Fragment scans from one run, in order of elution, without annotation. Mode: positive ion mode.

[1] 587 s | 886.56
609.2705  70, 608.2629  33, 607.2556  19, 591.2606  49, 579.2632  11, 577.2460  13, 559.2345  43, 550.2578  18, 549.2497  100, 548.2396  37, 547.2338  56, 536.2401  11, 535.2305  17, 531.2395  76, 521.2596  33, 515.2459  23, 503.2454  76, 502.2404  11, 501.2297  11, 485.2330  15, 477.2268  15, 475.2110  33

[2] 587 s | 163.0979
163.0979  93, 140.0820  5, 136.0871  49, 123.0805  5, 122.0716  95, 121.0764  5, 121.0642  8, 113.9640  17, 97.0766  4, 95.0608  12, 81.0453  70, 80.0374  5, 72.9378  6, 54.0346  100

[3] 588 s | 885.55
608.2629  22, 607.2558  31, 606.2499  5, 579.2638  12, 575.2291  10, 549.2505  25, 548.2391  19, 547.2345  100, 546.2275  12, 535.2311  12, 534.2270  7, 531.2411  8, 530.2281  6, 529.2238  5, 521.2612  5, 519.2437  13, 503.2479  28, 501.2324  13, 477.2263  6, 475.2072  13, 83.0861  5, 69.0706  7

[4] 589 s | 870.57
593.2762  93, 592.2684  35, 533.2552  100, 532.2457  5, 531.2399  9, 519.2389  10, 492.2529  4, 460.2248  8, 459.2177  18

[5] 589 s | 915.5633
637.2656  30, 610.2745  12, 609.2706  67, 608.2626  33, 607.2585  8, 592.2669  11, 591.2601  28, 578.2479  18, 577.2446  100, 550.2533  18, 549.2503  95, 548.2427  13, 535.2332  16, 533.2587  8, 532.2441  14, 531.2401  49, 521.2618  7, 503.2495  11, 476.2182  10, 475.2104  16, 459.2155  8, 69.0705  7

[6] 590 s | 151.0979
151.0977  100, 135.0918  4, 134.0713  11, 124.0871  16, 122.0717  4, 111.0794  80, 110.0833  7, 110.0716  52, 109.0764  16, 97.0764  4, 95.0606  3, 84.0561  6, 83.0609  9, 82.0657  5, 69.0454  10, 68.0501  10, 68.0331  4, 67.0297  10

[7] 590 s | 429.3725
219.1382  5, 205.1224  12, 191.1068  12, 177.0913  13, 175.1122  5, 166.0943  5, 165.0912  100, 164.0834  7, 163.1120  15, 149.0962  10, 95.0861  8, 85.1018  7, 81.0704  5, 71.0863  14, 57.0707  16

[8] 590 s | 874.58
596.2852  23, 595.2822  94, 594.2785  100, 593.2739  40, 592.2664  6, 536.2650  18, 535.2617  83, 534.2584  87, 533.2551  30, 521.2464  5, 520.2423  6, 462.2333  8, 461.2266  14, 460.2218  13, 459.2189  5

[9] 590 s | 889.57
611.2777  26, 610.2736  86, 609.2697  46, 593.2692  23, 592.2642  59, 591.2606  31, 560.2373  59, 559.2343  30, 551.2585  46, 550.2532  100, 549.2487  64, 533.2473  32, 532.2429  93, 531.2394  54, 522.2630  43, 521.2601  21, 516.2474  33, 505.2549  26, 504.2485  71, 503.2443  55, 477.2222  25, 476.2158  35

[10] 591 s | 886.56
609.2712  65, 608.2637  36, 607.2559  17, 591.2614  48, 579.2660  10, 577.2462  11, 559.2353  39, 550.2575  17, 549.2509  100, 548.2409  36, 547.2352  46, 536.2420  11, 535.2331  23, 531.2402  68, 521.2612  29, 515.2468  21, 503.2472  66, 502.2399  9, 485.2346  11, 477.2260  14, 476.2144  11, 475.2120  34

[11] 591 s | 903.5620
625.2653  36, 607.2517  20, 597.2715  48, 593.2460  36, 592.2681  100, 591.2609  55, 582.2427  21, 581.2418  26, 566.2496  24, 565.2447  73, 547.2330  42, 537.2537  52, 533.2573  70, 532.2455  24, 531.2401  85, 520.2487  40, 519.2414  97, 505.2210  19, 460.2245  40, 459.2180  63, 89.0601  19, 69.0706  21

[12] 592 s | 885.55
608.2634  30, 607.2556  34, 606.2516  6, 593.2350  6, 579.2635  14, 575.2298  9, 549.2517  31, 548.2398  21, 547.2349  100, 546.2264  11, 535.2319  12, 534.2267  8, 531.2427  6, 530.2303  6, 529.2267  6, 519.2443  12, 503.2483  32, 501.2325  14, 477.2271  7, 475.2084  17, 69.0706  6, 63.9860  6

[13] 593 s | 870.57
593.2766  91, 592.2687  34, 533.2556  100, 532.2456  5, 531.2401  7, 519.2393  9, 492.2528  4, 460.2250  7, 459.2182  16

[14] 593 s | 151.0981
151.0979  100, 134.0715  12, 124.0873  15, 123.0921  3, 122.0717  4, 111.0796  75, 110.0718  49, 109.0766  16, 107.0609  3, 97.0765  4, 95.0609  3, 84.0562  6, 83.0610  9, 82.0658  5, 69.0455  10, 68.0502  11, 68.0332  6, 67.0298  11, 56.0503  3

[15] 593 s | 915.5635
637.2643  36, 610.2738  13, 609.2713  78, 608.2611  35, 607.2533  7, 592.2651  7, 591.2621  24, 578.2471  16, 577.2454  100, 559.2344  8, 550.2556  14, 549.2507  96, 548.2402  15, 535.2341  15, 532.2425  6, 531.2397  38, 503.2428  7, 476.2203  13, 475.2118  16, 459.2179  6, 85.0768  6, 69.0705  7

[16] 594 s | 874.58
596.2858  21, 595.2828  100, 594.2790  100, 593.2745  42, 592.2684  6, 536.2648  19, 535.2618  90, 534.2587  90, 533.2555  31, 521.2465  5, 520.2426  4, 462.2339  9, 461.2263  14, 460.2224  14, 459.2174  5

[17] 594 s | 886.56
609.2708  70, 608.2631  33, 607.2551  18, 591.2604  49, 577.2455  13, 563.2673  11, 559.2343  42, 550.2573  20, 549.2501  100, 548.2401  38, 547.2341  43, 535.2331  22, 533.2621  10, 531.2396  83, 521.2601  36, 515.2458  26, 503.2455  75, 502.2379  11, 485.2347  15, 477.2267  14, 476.2136  11, 475.2120  32

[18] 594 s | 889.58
611.2780  30, 610.2740  84, 609.2693  47, 593.2683  28, 592.2644  65, 591.2604  29, 560.2374  56, 559.2339  33, 551.2578  52, 550.2531  100, 549.2482  66, 533.2475  32, 532.2428  90, 531.2400  53, 522.2617  33, 521.2589  26, 516.2473  36, 505.2563  24, 504.2481  80, 503.2434  54, 477.2193  23, 476.2146  34

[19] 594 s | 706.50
551.3279  11, 496.2696  11, 495.2659  100, 440.2066  5, 439.2034  50, 383.1406  14, 57.0707  6

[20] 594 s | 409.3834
314.8182  10, 308.8076  17, 203.1796  11, 189.1637  13, 175.1478  11, 163.1487  16, 161.1325  18, 149.1323  18, 147.1169  11, 137.1326  86, 135.1169  24, 133.1009  10, 123.1171  31, 121.1013  29, 119.0857  11, 109.1015  52, 107.0859  23, 95.0859  100, 93.0701  11, 83.0860  17, 81.0704  73, 69.0707  14

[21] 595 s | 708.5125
552.3315  8, 551.3286  12, 497.2717  14, 496.2690  65, 495.2656  100, 441.2089  7, 440.2064  31, 439.2030  57, 384.1441  8, 383.1405  14, 57.0706  8

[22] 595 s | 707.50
552.3323  6, 551.3281  10, 496.2690  45, 495.2657  100, 440.2067  22, 439.2031  57, 384.1438  4, 383.1406  16, 57.0706  7

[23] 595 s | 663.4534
496.2698  10, 495.2664  95, 440.2072  9, 439.2037  100, 383.1411  47, 327.0781  9, 57.0707  13

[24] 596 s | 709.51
552.3317  8, 551.3277  12, 497.2722  26, 496.2691  62, 495.2657  100, 441.2094  11, 440.2066  30, 439.2031  55, 384.1436  7, 383.1406  15, 57.0706  8

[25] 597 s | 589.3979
589.3967  100, 534.3391  5, 533.3342  36, 478.2751  5, 477.2717  50, 422.2126  3, 421.2090  32, 365.1461  7, 309.0832  5, 306.1634  19, 289.1367  19, 250.1009  10, 247.1805  5, 233.0745  5, 231.0982  6, 57.0706  3

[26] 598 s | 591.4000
591.3975  100, 535.3347  27, 534.3381  42, 533.3345  7, 479.2711  32, 478.2747  62, 477.2710  15, 423.2076  22, 422.2125  37, 421.2093  19, 366.1494  7, 308.1600  7, 307.1667  20, 306.1634  21, 290.1401  18, 289.1370  24, 251.1040  9, 250.1007  17, 247.1803  8, 233.0746  8, 231.0990  8, 57.0707  8

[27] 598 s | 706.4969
551.3293  10, 496.2699  12, 495.2663  100, 440.2077  5, 439.2036  55, 383.1414  12, 57.0707  6

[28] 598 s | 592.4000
592.3986  100, 536.3351  27, 535.3350  53, 480.2725  34, 479.2711  70, 478.2762  15, 424.2087  21, 423.2076  48, 422.2124  15, 367.1441  9, 308.1614  17, 307.1669  15, 306.1633  15, 291.1335  16, 290.1400  15, 289.1368  21, 252.0962  9, 251.1037  10, 250.1012  13, 247.1807  8, 233.0953  8, 57.0707  11

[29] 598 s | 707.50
707.5035  4, 552.3334  5, 551.3295  9, 496.2699  43, 495.2664  100, 440.2071  20, 439.2036  59, 383.1411  15, 57.0708  7

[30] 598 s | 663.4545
496.2704  10, 495.2663  90, 440.2068  8, 439.2035  100, 384.1435  4, 383.1409  43, 327.0782  9, 57.0701  13

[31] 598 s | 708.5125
552.3330  7, 551.3284  12, 497.2734  13, 496.2696  58, 495.2662  100, 441.2098  6, 440.2069  27, 439.2033  50, 384.1440  5, 383.1412  13, 57.0706  8

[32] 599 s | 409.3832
271.2418  13, 231.2109  21, 217.1946  13, 203.1792  16, 177.1639  16, 163.1482  13, 161.1325  18, 149.1327  31, 147.1168  16, 137.1326  62, 135.1169  29, 133.1013  15, 123.1171  38, 121.1014  35, 111.1172  15, 109.1015  70, 107.0859  24, 95.0860  100, 83.0860  14, 81.0705  53, 69.0705  23, 64.0491  13

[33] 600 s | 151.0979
151.0977  100, 134.0712  12, 124.0871  16, 123.0919  5, 122.0714  3, 111.0794  82, 110.0716  48, 109.0765  14, 97.0766  4, 95.0609  3, 93.0453  3, 84.0561  6, 83.0609  8, 82.0655  4, 69.0453  9, 68.0501  10, 68.0331  5, 67.0297  9

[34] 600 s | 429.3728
311.2943  7, 219.1371  6, 205.1224  15, 191.1067  15, 177.0911  13, 175.1118  6, 166.0948  4, 165.0910  100, 164.0830  11, 163.1117  18, 149.0960  11, 109.1014  5, 95.0859  9, 85.1017  8, 83.0859  4, 81.0704  7, 71.0862  15, 69.0706  5, 57.0706  20

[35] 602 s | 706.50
706.5079  30, 551.3261  10, 496.2690  11, 495.2652  100, 440.2060  6, 439.2025  50, 383.1396  12, 57.0706  5

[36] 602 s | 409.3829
231.2104  14, 203.1798  15, 177.1631  13, 175.1486  12, 163.1476  15, 161.1325  15, 149.1324  26, 147.1167  15, 137.1324  82, 135.1169  27, 133.1011  15, 123.1169  36, 121.1012  41, 119.0855  11, 111.1168  12, 109.1015  78, 107.0858  25, 95.0859  100, 93.0701  12, 83.0861  12, 81.0704  58, 69.0705  16

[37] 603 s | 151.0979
151.0976  100, 134.0712  11, 124.0870  17, 122.0713  4, 111.0793  86, 110.0715  51, 109.0765  15, 95.0609  4, 93.0451  4, 84.0561  7, 83.0608  9, 82.0657  4, 69.0453  10, 68.0500  10, 68.0330  4, 67.0296  10

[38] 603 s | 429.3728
311.2931  5, 219.1378  4, 205.1222  13, 191.1063  10, 177.0908  12, 166.0949  6, 165.0909  100, 164.0831  13, 163.1117  13, 149.0960  8, 109.1014  9, 95.0858  8, 85.1017  7, 81.0704  7, 71.0861  12, 69.0705  5, 57.0706  17

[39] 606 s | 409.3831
409.3829  16, 205.1953  18, 203.1793  20, 191.1791  16, 189.1637  16, 177.1640  15, 175.1479  16, 163.1481  36, 161.1324  22, 149.1324  34, 147.1167  13, 137.1326  47, 135.1168  31, 123.1169  44, 121.1013  33, 119.0856  13, 111.1170  18, 109.1014  91, 107.0857  22, 95.0859  100, 81.0704  50, 69.0704  20

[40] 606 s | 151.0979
151.0978  100, 134.0714  12, 124.0871  16, 123.0919  3, 111.0795  81, 110.0717  47, 109.0766  15, 95.0609  4, 84.0562  6, 83.0609  9, 82.0657  5, 69.0454  10, 68.0501  10, 68.0331  4, 67.0297  8

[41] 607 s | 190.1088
190.1077  72, 173.0822  21, 167.0061  12, 163.0977  19, 150.0899  36, 149.0818  100, 148.0868  87, 147.0663  11, 136.0868  9, 124.0869  12, 122.0716  23, 119.0857  7, 111.0788  6, 110.0715  13, 109.0760  10, 108.0559  23, 107.0606  60, 95.0605  9, 81.0450  11, 80.0500  34, 67.0297  21, 66.0345  20

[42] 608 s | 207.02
189.1134  4, 165.1134  4, 137.0821  18, 133.9747  20, 115.9642  100, 95.0606  4

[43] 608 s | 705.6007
705.5998  100, 640.9484  1, 594.8917  1, 540.4630  1, 495.2630  11, 439.2018  6, 311.2981  1, 217.0642  1, 206.9545  1, 109.1015  1, 57.0706  1

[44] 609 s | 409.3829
217.1952  17, 205.1948  23, 203.1799  19, 191.1797  17, 175.1485  12, 163.1479  12, 161.1323  18, 149.1322  30, 147.1167  18, 137.1326  49, 135.1169  29, 133.1014  17, 123.1170  44, 121.1015  32, 119.0858  14, 111.1174  17, 109.1015  87, 107.0858  23, 95.0860  100, 83.0859  14, 81.0704  49, 69.0705  19

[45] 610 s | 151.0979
151.0976  100, 134.0713  12, 124.0870  16, 111.0794  89, 110.0716  49, 109.0764  15, 97.0766  4, 84.0561  7, 83.0608  8, 82.0656  5, 69.0453  9, 68.0501  10, 68.0330  4, 67.0297  8

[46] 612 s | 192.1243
192.1241  100, 175.0975  41, 152.1055  24, 151.0977  47, 150.1024  40, 149.0818  36, 136.0866  13, 135.1167  31, 134.0714  22, 133.0757  13, 124.0871  14, 121.1012  34, 112.0872  17, 111.0797  18, 110.0715  68, 109.1013  15, 109.0761  39, 107.0858  22, 95.0858  30, 95.0608  15, 93.0701  12, 59.0609  13

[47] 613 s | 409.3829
409.3825  16, 231.2102  17, 217.1949  17, 203.1794  16, 191.1793  21, 177.1636  20, 175.1482  16, 163.1479  27, 161.1324  18, 149.1325  32, 147.1168  19, 137.1324  49, 135.1169  33, 133.1012  17, 123.1169  46, 121.1013  39, 111.1170  17, 109.1014  83, 107.0858  26, 95.0859  100, 81.0704  47, 69.0704  22

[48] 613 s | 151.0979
151.0976  100, 134.0712  10, 124.0870  15, 111.0793  81, 110.0715  44, 109.0764  12, 95.0607  3, 84.0560  6, 83.0608  7, 82.0656  4, 69.0453  7, 68.0500  8, 67.0297  6

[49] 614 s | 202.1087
202.1084  20, 179.0922  5, 175.0976  5, 162.0891  6, 161.0819  100, 134.0712  5, 121.0635  6, 120.0557  19, 93.0451  7, 79.0296  5

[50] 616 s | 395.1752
311.1171  52, 182.1541  16, 98.0968  100, 81.0704  4

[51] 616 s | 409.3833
409.3812  11, 271.2418  18, 231.2107  24, 177.1635  12, 175.1480  13, 163.1479  15, 161.1324  15, 149.1325  29, 147.1169  15, 137.1325  61, 135.1169  23, 133.1012  15, 123.1169  37, 121.1013  35, 119.0858  12, 111.1171  15, 109.1015  62, 107.0857  23, 95.0859  100, 81.0704  53, 69.0705  23, 64.0921  16

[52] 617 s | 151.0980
151.0974  100, 134.0711  12, 124.0869  14, 123.0917  4, 122.0711  4, 111.0792  81, 110.0714  45, 109.0762  13, 84.0560  6, 83.0608  8, 82.0654  5, 69.0452  8, 68.0500  9, 68.0329  5, 67.0296  9

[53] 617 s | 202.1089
202.1086  18, 179.0928  6, 162.0899  5, 161.0822  100, 134.0716  5, 121.0641  4, 120.0558  17, 93.0452  7, 79.0295  5

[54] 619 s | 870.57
593.2755  58, 592.2676  34, 533.2546  100, 532.2453  5, 531.2393  9, 519.2385  11, 492.2516  4, 460.2237  8, 459.2174  19

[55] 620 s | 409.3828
314.8191  16, 308.8073  15, 271.2411  16, 231.2105  21, 191.1787  14, 175.1481  15, 163.1480  21, 161.1324  18, 149.1325  33, 147.1168  14, 137.1326  50, 135.1169  27, 123.1169  41, 121.1014  36, 119.0856  13, 111.1169  14, 109.1014  68, 107.0858  25, 95.0859  100, 83.0861  13, 81.0703  52, 69.0705  22

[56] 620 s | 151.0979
151.0977  100, 134.0713  12, 124.0871  18, 122.0714  4, 111.0794  87, 110.0717  49, 109.0765  15, 97.0763  4, 95.0607  3, 84.0562  7, 83.0609  8, 82.0657  4, 69.0454  9, 68.0501  9, 68.0331  4, 67.0297  9

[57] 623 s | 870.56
593.2758  56, 592.2679  35, 533.2549  100, 532.2456  5, 531.2392  9, 519.2385  11, 492.2520  5, 460.2242  8, 459.2177  20

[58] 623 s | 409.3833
409.3833  17, 308.8085  23, 271.2423  15, 231.2102  21, 203.1788  18, 177.1638  17, 175.1480  15, 163.1475  22, 161.1322  16, 149.1323  28, 147.1171  23, 137.1326  54, 135.1167  35, 133.1010  15, 123.1168  44, 121.1014  45, 111.1171  19, 109.1014  84, 107.0860  25, 95.0859  100, 81.0704  48, 69.0704  17

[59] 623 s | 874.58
596.2847  15, 595.2809  65, 594.2764  76, 593.2725  40, 592.2679  6, 536.2636  19, 535.2604  96, 534.2572  100, 533.2547  38, 521.2452  7, 520.2405  6, 493.2530  6, 462.2336  9, 461.2248  15, 460.2215  16, 459.2129  5, 69.0705  5

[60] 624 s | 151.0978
151.0976  100, 134.0713  12, 124.0870  17, 122.0712  3, 111.0794  80, 110.0835  6, 110.0716  44, 109.0765  14, 97.0765  3, 84.0561  7, 83.0609  8, 82.0655  4, 69.0453  10, 68.0501  8, 68.0331  6, 67.0297  10

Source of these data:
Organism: Euphorbiaceae
MS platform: Q-Exactive Plus
Preparation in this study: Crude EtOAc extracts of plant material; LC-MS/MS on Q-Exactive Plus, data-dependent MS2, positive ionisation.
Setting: New Caledonia
Material: plant crude extract
Method: Q-Exactive Plus, ddMS2, positive mode
Extract: ethyl acetate
Title: New Caledonian Euphorbiaceae part2
